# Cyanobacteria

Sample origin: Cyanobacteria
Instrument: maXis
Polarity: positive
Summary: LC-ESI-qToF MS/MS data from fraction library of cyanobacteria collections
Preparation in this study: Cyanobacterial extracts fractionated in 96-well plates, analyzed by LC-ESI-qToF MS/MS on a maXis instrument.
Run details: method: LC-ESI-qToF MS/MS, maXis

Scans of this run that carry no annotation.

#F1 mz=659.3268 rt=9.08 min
Large, above 15% of base peak	537.2222; 538.2285; 627.2602; 539.2341; 657.3613
Small, below 15%	502.2813; 540.2065; 583.2019; 509.3040; 205.1587; 523.2849; 522.1963; 183.0939; 509.2635

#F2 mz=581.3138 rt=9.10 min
Large, above 15% of base peak	550.2563; 549.2474; 476.2194; 551.2541; 521.2563; 477.2276; 449.2316; 553.2834; 522.2604; 537.2823; 503.2443; 450.2353; 552.2802; 579.2571

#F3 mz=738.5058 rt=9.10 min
Large, above 15% of base peak	708.4495; 736.4819; 397.3167; 364.0938; 736.3253; 167.0826; 107.0795; 709.4456; 269.9644; 416.3081; 387.2395; 320.2411; 580.3845; 735.5022

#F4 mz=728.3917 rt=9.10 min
Large, above 15% of base peak	710.3338; 634.3120; 711.3364; 712.3411; 635.3167; 623.3259; 502.2259; 651.3166
Small, below 15%	501.2216; 465.2433; 622.3151; 503.2347; 579.3366; 597.3361

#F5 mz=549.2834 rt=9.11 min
Large, above 15% of base peak	547.2309; 475.2448; 477.2632; 503.2411; 476.2166; 435.3880; 504.2558; 477.2312; 363.2323; 411.2517; 529.2964; 523.1591; 175.0763; 330.0017

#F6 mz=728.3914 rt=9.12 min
Large, above 15% of base peak	710.3344; 711.3354
Small, below 15%	502.2327; 712.3250; 634.3130; 580.3370; 417.2430; 651.3093; 503.2403; 712.3685; 624.3437; 636.3164; 652.3138; 635.3318

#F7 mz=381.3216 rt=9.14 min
Large, above 15% of base peak	365.3260; 379.2819; 274.0816; 145.1012; 378.7902; 200.1562; 189.1642; 323.2100; 171.0997; 164.1608; 357.7997; 187.1494; 137.0926; 173.0001

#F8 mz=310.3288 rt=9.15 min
Large, above 15% of base peak	293.2837; 209.1843; 241.2043; 294.2880; 191.1787; 121.1028; 240.2316; 128.1055; 181.1673; 217.1956; 253.9199; 75.9643; 149.1349; 110.1015

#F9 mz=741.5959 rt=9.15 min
Large, above 15% of base peak	381.2959; 739.4667; 738.4594; 226.9466; 382.3049; 403.2808; 227.1595; 153.0883; 217.0753; 448.3204; 534.9852; 288.1638; 133.0816; 227.1265

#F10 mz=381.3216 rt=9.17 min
Large, above 15% of base peak	109.1030; 365.3277; 199.0313; 302.2150; 331.3710; 281.1547; 256.9736; 378.2895; 175.1138; 342.2736; 377.2257; 127.1074; 121.8935; 148.1231

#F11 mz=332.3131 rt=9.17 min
Large, above 15% of base peak	184.9533; 174.0725; 131.0849; 209.0520; 231.0758; 205.0228; 330.2272; 299.7084; 90.9757; 227.2015; 316.3048; 159.1156; 251.1305

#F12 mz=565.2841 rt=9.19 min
Large, above 15% of base peak	537.2563; 521.2454; 563.3964; 522.2586; 533.2653; 503.2415; 505.2296; 461.2301; 226.9533; 421.2304; 362.9163; 477.2094; 420.2396; 502.2246

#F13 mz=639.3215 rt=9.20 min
Large, above 15% of base peak	332.2921; 333.2956; 637.2703; 593.1937; 491.2077; 226.9462; 637.3643; 637.4032; 595.2712
Small, below 15%	582.3182; 550.2610; 534.2594; 551.2542; 547.2408

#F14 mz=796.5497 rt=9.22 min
Large, above 15% of base peak	793.5474; 766.4853; 177.0863; 793.9958; 521.3632; 184.0797; 343.1918; 430.9152; 687.2173; 793.4605; 115.8805; 454.2722; 613.4022; 616.3732

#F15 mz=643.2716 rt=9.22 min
Large, above 15% of base peak	332.2873; 593.1909; 565.2040; 528.2248; 538.2167; 555.2065; 584.2147; 586.2136; 519.1786; 566.2507; 625.2155; 549.1965; 566.2000; 513.2184

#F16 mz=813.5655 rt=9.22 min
Large, above 15% of base peak	333.1877; 663.3803; 332.2403; 551.6981; 535.3799; 153.0511; 630.8505; 491.2771; 796.4531; 299.1360; 333.0751; 361.0928; 544.2347; 811.8575

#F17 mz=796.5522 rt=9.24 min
Large, above 15% of base peak	794.5908; 793.5446; 766.4896; 792.4430; 794.5291; 766.5916; 177.1253; 771.2714; 244.1244; 391.0446; 271.2189; 466.5351; 273.1331; 400.2603

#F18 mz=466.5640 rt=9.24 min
Large, above 15% of base peak	409.2532; 415.8015; 463.7811; 265.1665; 309.1212; 427.2752; 242.2467; 444.3505; 122.0933; 242.2780; 167.0675; 246.9717; 173.1360; 134.9962

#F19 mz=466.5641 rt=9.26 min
Large, above 15% of base peak	308.0936; 295.1534; 423.3395; 281.8423; 149.1056; 97.0692; 464.3260; 309.2020; 319.7188; 191.1813; 425.3566; 168.0647; 464.3708; 138.1384

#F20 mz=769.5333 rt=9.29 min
Large, above 15% of base peak	767.4683; 226.9525; 706.4137; 325.2936; 476.3193; 158.9670; 173.1358; 229.0706; 560.2338; 343.1701; 765.9020; 482.3891; 75.8982; 201.1226

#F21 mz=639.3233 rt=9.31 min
Large, above 15% of base peak	552.2696; 535.2675; 579.2574; 503.2415; 553.2745; 465.2253; 507.2720; 536.2702; 508.2799; 466.2343; 451.2107; 422.2436; 561.2472; 621.2684

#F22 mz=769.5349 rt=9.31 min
Large, above 15% of base peak	475.2984; 765.4778; 121.8885; 419.7096; 209.0770; 158.9693; 226.9518; 766.9918; 94.8968; 399.2008; 343.1960; 572.3476; 123.0404; 301.1559

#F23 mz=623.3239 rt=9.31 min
Large, above 15% of base peak	621.2657; 545.2545; 549.2476; 475.2103; 621.3866; 548.2361; 605.2574; 550.2512; 547.2330; 503.2473; 573.2412; 504.2533; 551.2458; 476.2258

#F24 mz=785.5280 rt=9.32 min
Large, above 15% of base peak	752.4833; 737.4557; 753.4875; 417.2171; 184.0721; 329.1548; 547.3192; 710.4356; 347.1833; 515.3584; 344.2300; 754.4855; 489.2051; 766.5212

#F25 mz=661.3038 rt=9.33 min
Large, above 15% of base peak	535.2655; 659.2373; 536.2707; 421.2474; 557.2490; 602.2466; 659.2688; 558.2589; 507.2713
Small, below 15%	659.2552; 529.2398; 585.2397; 644.4745; 634.2590

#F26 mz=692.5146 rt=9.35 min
Large, above 15% of base peak	537.2300; 493.3170; 431.9030; 449.2046; 690.4430; 341.1726; 379.1250; 610.1580; 613.3232; 666.3728; 158.9618; 689.1870; 218.9142; 277.1768

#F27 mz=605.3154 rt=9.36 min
Large, above 15% of base peak	533.2515; 531.2375; 532.2411; 534.2565; 603.4019
Small, below 15%	477.2293; 504.2159; 473.2344; 505.2249; 576.2310; 472.2191; 577.2666; 603.4419; 547.2303

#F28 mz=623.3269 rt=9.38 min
Large, above 15% of base peak	550.2599; 551.2631; 478.2335; 477.2303
Small, below 15%	463.2140; 552.2662; 435.2217; 545.2552; 536.2433; 535.2366; 450.2418; 605.2767; 479.2407; 595.2600

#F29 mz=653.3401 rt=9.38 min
Large, above 15% of base peak	651.3202; 565.2465; 549.2516; 531.2373; 559.2345; 550.2513; 532.2443; 605.2729
Small, below 15%	465.2310; 560.2460; 515.2456; 503.2458; 566.2516; 476.2194

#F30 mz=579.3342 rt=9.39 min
Large, above 15% of base peak	533.2543; 577.2800; 534.2581; 535.2782; 461.2341; 447.2169; 550.2575; 521.2191
Small, below 15%	460.2316; 477.2727; 549.2497; 462.2392; 435.2131; 535.2653

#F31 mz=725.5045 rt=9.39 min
Large, above 15% of base peak	299.1933; 722.4791; 353.6596; 228.1536; 226.9617; 393.1736; 173.0997; 683.4004; 607.4592; 392.6923; 398.2689; 572.3286; 638.8203; 657.4401

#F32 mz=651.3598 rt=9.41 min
Large, above 15% of base peak	549.2497; 605.2723; 531.2401; 550.2562; 559.2350; 606.2788; 532.2429; 565.2460; 485.2325; 560.2377; 515.2411; 486.2372; 516.2516
Small, below 15%	522.2556

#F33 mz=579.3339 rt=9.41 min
Large, above 15% of base peak	533.2552; 577.2818; 534.2578; 461.2322; 460.2287; 447.2177; 535.2524; 522.2567; 449.2328; 450.2353; 550.2585
Small, below 15%	477.2366; 532.2552; 521.2211

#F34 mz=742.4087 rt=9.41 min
Large, above 15% of base peak	724.3486; 725.3495; 634.3173; 501.2246; 635.3218; 650.3155; 726.3553
Small, below 15%	651.3177; 636.3245; 622.3165; 503.2486; 504.2530; 623.3209; 559.2160

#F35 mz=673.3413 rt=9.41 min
Large, above 15% of base peak	537.2285; 538.2305; 671.4802; 539.2335; 97.9930; 670.4338; 670.4734; 503.2725
Small, below 15%	627.2378; 183.1388; 671.4324; 669.3110; 669.9805; 570.2472

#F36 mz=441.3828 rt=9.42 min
Large, above 15% of base peak	249.1285; 439.2501; 303.7356; 135.1166; 159.0778; 359.3597; 165.0928; 265.1895; 439.1313; 371.1582; 439.4885; 374.8828; 420.8087; 401.6755

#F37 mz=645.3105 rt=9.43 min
Large, above 15% of base peak	585.2462; 586.2488; 627.2568; 628.2603; 613.2424; 537.2233; 587.2590; 569.2483; 601.2713; 538.2245; 595.2319; 614.2404; 629.2699; 499.2101

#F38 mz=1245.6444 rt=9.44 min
Large, above 15% of base peak	623.2882; 624.2875; 605.2693
Small, below 15%	625.2896; 646.2696; 645.2663; 606.2755; 607.2902; 545.2550; 647.2599; 622.2712; 652.3082; 634.8741; 623.6760

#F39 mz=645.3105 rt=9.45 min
Large, above 15% of base peak	585.2438; 587.2579; 538.2362; 537.2219; 627.2556; 642.3157; 628.2548; 613.2386; 614.2356; 586.2510; 462.2812; 509.2950; 509.2605; 539.2266

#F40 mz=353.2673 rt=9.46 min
Large, above 15% of base peak	156.1366; 221.1311; 323.3079; 276.1471; 337.1516; 145.9049; 203.1031; 113.1225; 313.8555; 315.2886; 122.0821; 219.1821; 274.2586; 318.6832

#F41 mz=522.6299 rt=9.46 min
Large, above 15% of base peak	270.3153; 389.3220; 519.8218; 371.1072; 111.0807; 453.1695; 271.3102; 111.1142; 256.1279; 508.3348; 520.3210; 118.9990; 320.8541; 341.2238

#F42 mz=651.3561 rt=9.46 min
Large, above 15% of base peak	648.4407; 649.4466; 565.2440; 531.2395; 551.2550
Small, below 15%	549.2449; 553.2769; 550.2584; 532.2330; 649.2949; 649.3768; 504.2150; 158.9619; 560.2416

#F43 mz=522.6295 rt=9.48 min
Large, above 15% of base peak	270.3121; 484.2380; 519.4651; 214.1501; 397.1098; 183.0636; 271.3239; 272.6996; 256.3009; 171.0975; 332.6802; 435.4521; 512.2661; 168.1010

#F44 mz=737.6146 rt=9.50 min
Large, above 15% of base peak	706.1668; 226.9514; 184.0773; 495.5637; 735.1218; 383.2999; 346.8097; 705.1743; 655.3742; 149.1348; 600.4496; 323.0869; 291.0987; 704.1628

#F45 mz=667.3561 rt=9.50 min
Large, above 15% of base peak	565.2458; 566.2458; 664.9360; 503.2356; 567.2573
Small, below 15%	454.3134; 665.4280; 502.2897; 603.2473; 487.2307; 575.2697; 523.2471; 493.2385; 161.0544

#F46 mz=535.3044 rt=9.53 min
Large, above 15% of base peak	533.2497; 435.2502; 447.2177; 515.2443; 507.2346; 507.2818; 434.2400; 506.2279; 508.2818; 461.2373; 436.2593; 500.2330; 433.1983; 533.3401

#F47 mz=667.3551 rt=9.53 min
Large, above 15% of base peak	565.2459; 566.2422; 664.9321
Small, below 15%	454.3123; 479.2473; 567.2438; 664.4442; 503.2676; 595.2938; 257.1935; 621.2692; 665.2951; 263.1289; 317.2290

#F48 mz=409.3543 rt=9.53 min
Large, above 15% of base peak	371.1658; 200.0829; 243.2236; 357.1071; 245.2391; 406.8173; 407.2309; 345.1291; 349.3346; 105.0690; 151.1197; 163.0406; 310.2738; 325.2297

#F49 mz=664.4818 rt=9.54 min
Large, above 15% of base peak	565.2460; 566.2469; 662.4681; 494.2645; 661.4388; 661.4792; 662.4394; 173.1309; 212.1508; 521.2369; 378.2118; 361.2599; 662.9313; 621.2686

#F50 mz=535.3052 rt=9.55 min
Large, above 15% of base peak	533.2559; 507.2741; 447.2184; 448.2330; 435.2556; 436.2565; 508.2829; 515.2379; 434.2453; 488.2539; 453.7864; 433.2115; 504.2479; 461.2587

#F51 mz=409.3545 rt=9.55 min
Large, above 15% of base peak	100.1104; 226.1138; 407.3377; 198.1284; 240.1575; 112.0459; 180.1081; 252.2418; 333.1812; 343.0176; 224.1250; 232.0448; 284.2566; 292.1115

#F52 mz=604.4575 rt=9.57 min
Large, above 15% of base peak	602.4026; 601.3826; 533.2486; 515.2238; 432.3126; 208.1259; 409.3091; 391.1744; 226.0923; 400.8176; 201.1594; 449.2637; 562.2094; 535.2637

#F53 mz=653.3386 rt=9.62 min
Large, above 15% of base peak	552.2707; 535.2687; 579.2651; 503.2419; 451.2134; 422.2419; 492.2144; 553.2712; 620.4135; 580.2604; 537.2484; 466.2318; 554.2767; 507.2722

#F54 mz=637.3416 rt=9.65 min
Large, above 15% of base peak	545.2505; 546.2502; 564.2720; 574.2610; 535.2714; 565.2775; 504.2509; 573.2399; 503.2428; 619.2913; 536.2737; 226.9502; 566.2554; 487.2035

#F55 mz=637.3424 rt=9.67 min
Large, above 15% of base peak	545.2545; 573.2489; 546.2556; 565.2774; 503.2401; 564.2709; 547.2626; 620.2909; 563.2592; 619.2900; 566.2785; 536.2700; 504.2497; 591.2656

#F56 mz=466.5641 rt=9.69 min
Large, above 15% of base peak	464.3713; 270.2437; 242.2132
Small, below 15%	390.1171; 464.3011; 298.2814; 354.2024; 424.3151; 271.3276; 397.3161; 423.3274; 341.1663; 242.2844; 459.9113

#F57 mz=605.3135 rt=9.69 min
Large, above 15% of base peak	533.2531; 534.2537; 531.2342; 603.3952; 461.2439; 532.2308; 486.2406; 236.1588; 590.2091; 473.2308; 169.0985; 276.1482; 281.1848; 603.4443

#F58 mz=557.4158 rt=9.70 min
Large, above 15% of base peak	371.2084; 555.4316; 493.1329; 308.1953; 497.3493; 427.2308; 549.2554; 353.8205; 494.5748; 408.2883; 540.9818; 236.8383; 485.3633; 294.9452

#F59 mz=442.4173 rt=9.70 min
Large, above 15% of base peak	270.2426; 242.2106; 298.2791; 271.2486; 260.2231
Small, below 15%	243.2115; 134.1077; 147.1172; 424.3718; 151.1125; 300.2772; 254.2466; 425.3776; 199.1658

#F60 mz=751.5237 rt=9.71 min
Large, above 15% of base peak	709.3749; 710.3875; 711.3923; 715.2661; 535.2663; 748.4823; 438.2224; 336.2436; 713.3831; 747.8444; 494.5773; 678.2643; 247.1755; 311.1652

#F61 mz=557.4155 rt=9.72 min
Large, above 15% of base peak	555.3734; 226.9587; 476.3818; 419.2918; 437.0859; 137.0624; 283.9750; 307.2632; 238.2678; 515.3068; 199.0233; 554.9019; 129.0580; 491.1860

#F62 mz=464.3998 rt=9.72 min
Large, above 15% of base peak	270.2404; 298.2729; 242.2165; 299.2786; 243.2054
Small, below 15%	244.2867; 135.0572; 226.9426; 158.9626; 271.2481; 423.3180; 425.3736; 328.3963; 378.1658

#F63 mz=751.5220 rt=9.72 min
Large, above 15% of base peak	710.3927; 711.3792; 709.3814; 691.4509; 536.2983; 430.9165; 749.4796; 681.3417; 749.5176; 151.0783; 442.8802; 636.3077; 150.0941; 692.4583

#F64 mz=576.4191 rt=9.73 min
Large, above 15% of base peak	166.0944; 574.3684; 525.9875; 495.5686; 272.1314; 245.1459; 565.8909; 158.1031; 242.1419; 269.9820; 534.2778; 277.1513; 514.2908; 530.1722

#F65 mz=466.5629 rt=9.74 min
Large, above 15% of base peak	464.3676; 298.2722; 242.2835; 242.2120; 270.2318; 299.2708; 464.3106; 170.1508; 214.1777; 258.9810; 215.1823
Small, below 15%	109.1056; 188.0381; 242.2440

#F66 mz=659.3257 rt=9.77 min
Large, above 15% of base peak	585.2501; 586.2439; 641.2684; 569.2505; 613.2410; 587.2606; 537.2260; 614.2443; 599.2594; 627.2510; 657.3598; 600.2617; 521.1899; 539.2039

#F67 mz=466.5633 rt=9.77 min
Large, above 15% of base peak	464.3705; 214.1799; 215.1835; 298.2746; 423.3679; 242.2088; 463.2987; 242.2895
Small, below 15%	303.1459; 337.7628; 270.2398; 459.3729; 135.1142; 464.3018

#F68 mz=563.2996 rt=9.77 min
Large, above 15% of base peak	503.2415; 504.2465
Small, below 15%	488.2176; 561.3907; 430.9158; 531.2366; 492.2141; 362.9214; 289.1662; 268.1239; 379.2611; 211.1113; 226.9569; 365.1245

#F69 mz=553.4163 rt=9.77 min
Large, above 15% of base peak	550.6312; 551.3511; 551.2744; 551.6351; 254.2812; 231.1904; 342.9140; 544.3808; 544.8809; 551.8896; 251.1238; 271.1665; 489.4662; 334.2715

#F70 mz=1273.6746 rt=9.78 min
Large, above 15% of base peak	637.3014; 638.3051
Small, below 15%	619.2917; 639.3074; 620.2882; 659.2783; 636.2960; 621.2923; 226.9533; 640.3113; 660.2823; 559.2693; 563.2618; 715.1796

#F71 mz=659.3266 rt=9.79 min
Large, above 15% of base peak	585.2474; 613.2424; 586.2566; 537.2242; 587.2582; 641.2682; 619.2844; 599.2638; 526.1913; 538.2261; 642.2756; 609.2510; 595.2325; 614.2314

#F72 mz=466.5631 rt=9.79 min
Large, above 15% of base peak	464.3695; 242.2776; 298.2745; 189.0109; 137.1019; 425.2952; 463.7676; 226.9505; 97.0614; 224.0714; 241.2661; 464.7380; 331.3419; 359.9750

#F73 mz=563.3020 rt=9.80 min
Large, above 15% of base peak	503.2454; 504.2486; 158.9627; 362.9251; 561.3866
Small, below 15%	226.9495; 505.2540; 473.3022; 316.1206; 531.2440; 508.3005; 561.4559; 474.2132; 329.0635

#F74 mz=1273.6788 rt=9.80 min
Large, above 15% of base peak	637.3027; 638.3058; 619.2915
Small, below 15%	639.3123; 620.3054; 659.2834; 545.2537; 430.9078; 660.2957; 1213.8400; 636.2957; 548.3806; 389.1937; 564.3362

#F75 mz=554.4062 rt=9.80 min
Large, above 15% of base peak	199.1214; 543.8646; 551.3583; 552.2597; 419.2996; 518.8453; 543.3820; 541.3195; 531.7126; 233.1314; 359.2353; 416.2162; 551.8928; 250.1788

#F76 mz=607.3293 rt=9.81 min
Large, above 15% of base peak	547.2717; 548.2701; 447.2251; 460.2195
Small, below 15%	459.2274; 576.3882; 505.2249; 461.2315; 605.2776; 575.2592; 549.2736; 263.1364; 605.4316; 579.2619

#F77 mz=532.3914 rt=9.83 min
Large, above 15% of base peak	435.2587; 507.2772; 521.3418; 447.2255; 495.2786; 508.2768; 166.0866; 402.7774; 529.3512; 256.2244; 530.8708; 351.1152; 226.9478; 395.2360

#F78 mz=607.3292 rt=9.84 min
Large, above 15% of base peak	547.2707; 548.2737; 462.2445; 461.2232; 460.2262; 163.1094; 459.2186; 605.2899; 535.2640; 431.1807; 520.2686; 377.6782; 474.2368; 581.3145

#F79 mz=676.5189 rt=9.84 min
Large, above 15% of base peak	319.1866; 476.3318; 673.4266; 674.2532; 674.4605; 673.3005; 278.1460; 129.9866; 635.2134; 477.3503; 320.2535; 291.1906; 476.2295; 608.8528

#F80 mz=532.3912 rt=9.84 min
Large, above 15% of base peak	507.2763; 419.2141; 461.2652; 435.2444; 395.2558; 364.3345; 325.0613; 529.8497; 176.0791; 433.2495; 447.2234; 316.8005; 497.8242; 521.2646

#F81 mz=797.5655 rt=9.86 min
Large, above 15% of base peak	794.5396; 560.3427; 252.8828; 793.5438; 551.2637; 395.2788; 173.0993; 200.9479; 500.3932; 205.1279; 509.2559; 659.4046; 602.2986; 680.3325

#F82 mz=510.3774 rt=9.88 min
Large, above 15% of base peak	508.5800; 199.1349
Small, below 15%	375.1928; 359.3173; 105.0570; 281.1171; 410.4613; 117.0876; 508.3728; 179.1100; 226.9519; 442.2840; 125.0933; 427.2829

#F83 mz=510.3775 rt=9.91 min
Large, above 15% of base peak	508.5806
Small, below 15%	207.1229; 200.9541; 507.8660; 508.8622; 175.0324; 175.1298; 493.8008; 123.0433; 264.9080; 453.1165; 230.9277; 439.1356; 499.8472

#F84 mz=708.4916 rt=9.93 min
Large, above 15% of base peak	519.3300; 493.3149; 520.3337; 705.4845; 127.0334; 704.5072; 336.1670; 370.7676; 381.1790; 208.0691; 407.2233; 215.1445; 597.1047; 633.4092

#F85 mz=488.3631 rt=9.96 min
Large, above 15% of base peak	449.4665; 486.3456; 485.3328; 485.4060; 166.0914; 265.1081; 205.1250; 477.3411; 413.2587; 172.1214; 477.8282; 153.0979; 452.2006; 210.1090

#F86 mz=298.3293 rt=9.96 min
Large, above 15% of base peak	239.1395; 270.1939; 260.1316; 209.1350; 185.8880; 228.2312; 263.1739; 283.1700; 95.0852; 222.1329; 115.9663

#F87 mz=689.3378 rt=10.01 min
Large, above 15% of base peak	588.2662; 587.2599; 584.2385; 565.2819; 615.2607; 529.2610; 585.2404; 589.2705; 574.2444; 566.2802; 583.2332; 514.2092; 549.2909; 686.4833

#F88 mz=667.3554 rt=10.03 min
Large, above 15% of base peak	664.4214; 566.2867; 665.4246; 565.2805; 551.2686; 449.2836; 567.2923; 479.2426; 568.2958; 476.3155; 226.9507; 665.3052; 593.2719; 561.2496

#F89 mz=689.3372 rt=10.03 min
Large, above 15% of base peak	588.2674; 584.2347; 587.2618; 529.2642; 574.2534; 585.2396; 565.2791; 686.4311; 573.2479; 523.2053; 579.2907; 559.2498; 514.2367; 589.2802

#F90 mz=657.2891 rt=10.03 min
Large, above 15% of base peak	549.2085; 593.1895; 584.2156; 594.1931; 639.2207; 567.2162; 595.1870; 537.2009; 555.2177; 513.2180; 560.2105; 386.8563; 216.1394; 523.1914

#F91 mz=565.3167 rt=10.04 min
Large, above 15% of base peak	362.9268; 226.9524; 477.2360; 435.2695; 464.2193; 563.4115; 503.2442; 562.6147; 158.9639; 537.2596; 419.2213; 535.2695; 123.0672; 324.1677
